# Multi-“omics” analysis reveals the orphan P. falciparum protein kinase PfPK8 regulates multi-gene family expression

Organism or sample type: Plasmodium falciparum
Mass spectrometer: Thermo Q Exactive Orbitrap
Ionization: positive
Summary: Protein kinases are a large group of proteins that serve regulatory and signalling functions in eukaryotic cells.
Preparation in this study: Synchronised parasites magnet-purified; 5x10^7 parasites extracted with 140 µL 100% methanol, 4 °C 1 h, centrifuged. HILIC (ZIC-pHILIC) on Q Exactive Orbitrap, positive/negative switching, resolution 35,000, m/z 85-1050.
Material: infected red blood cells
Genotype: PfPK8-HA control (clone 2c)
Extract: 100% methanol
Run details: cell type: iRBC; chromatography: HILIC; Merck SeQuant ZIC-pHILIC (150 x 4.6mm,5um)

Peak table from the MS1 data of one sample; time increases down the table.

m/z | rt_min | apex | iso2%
169.876 | 7.78 | 1.0e6 | -
525.880 | 7.78 | 9.9e5 | -
357.238 | 7.78 | 9.2e5 | -
396.396 | 7.78 | 8.4e5 | -
510.391 | 7.78 | 8.1e5 | -
478.293 | 7.78 | 7.6e5 | -
508.375 | 7.78 | 7.6e5 | -
473.334 | 7.78 | 7.4e5 | -
100.112 | 7.78 | 4.4e5 | -
137.344 | 7.78 | 3.7e5 | -
636.501 | 7.78 | 2.7e5 | -
468.344 | 7.78 | 2.6e5 | -
257.150 | 7.78 | 2.3e5 | -
229.155 | 7.79 | 1.4e6 | -
412.304 | 7.79 | 1.3e6 | -
168.123 | 7.79 | 1.2e6 | -
124.087 | 7.79 | 1.2e6 | -
270.315 | 7.79 | 1.1e6 | -
526.313 | 7.79 | 1.1e6 | -
457.339 | 7.79 | 9.4e5 | -
202.143 | 7.79 | 7.4e5 | -
500.271 | 7.79 | 7.4e5 | -
211.144 | 7.79 | 7.0e5 | -
471.320 | 7.79 | 5.8e5 | -
641.517 | 7.79 | 4.0e5 | -
566.930 | 7.79 | 3.8e5 | -
215.129 | 7.79 | 3.7e5 | -
223.107 | 7.79 | 3.3e5 | -
475.324 | 7.79 | 3.2e5 | -
100.109 | 7.79 | 2.2e5 | -
203.139 | 7.81 | 1.1e6 | -
456.245 | 7.81 | 1.0e6 | -
393.223 | 7.81 | 1.0e6 | -
134.081 | 7.81 | 9.6e5 | -
244.263 | 7.81 | 7.9e5 | -
527.249 | 7.81 | 7.1e5 | -
343.306 | 7.81 | 6.8e5 | -
214.144 | 7.81 | 3.6e5 | -
358.234 | 7.81 | 3.5e5 | -
665.974 | 7.81 | 3.1e5 | -
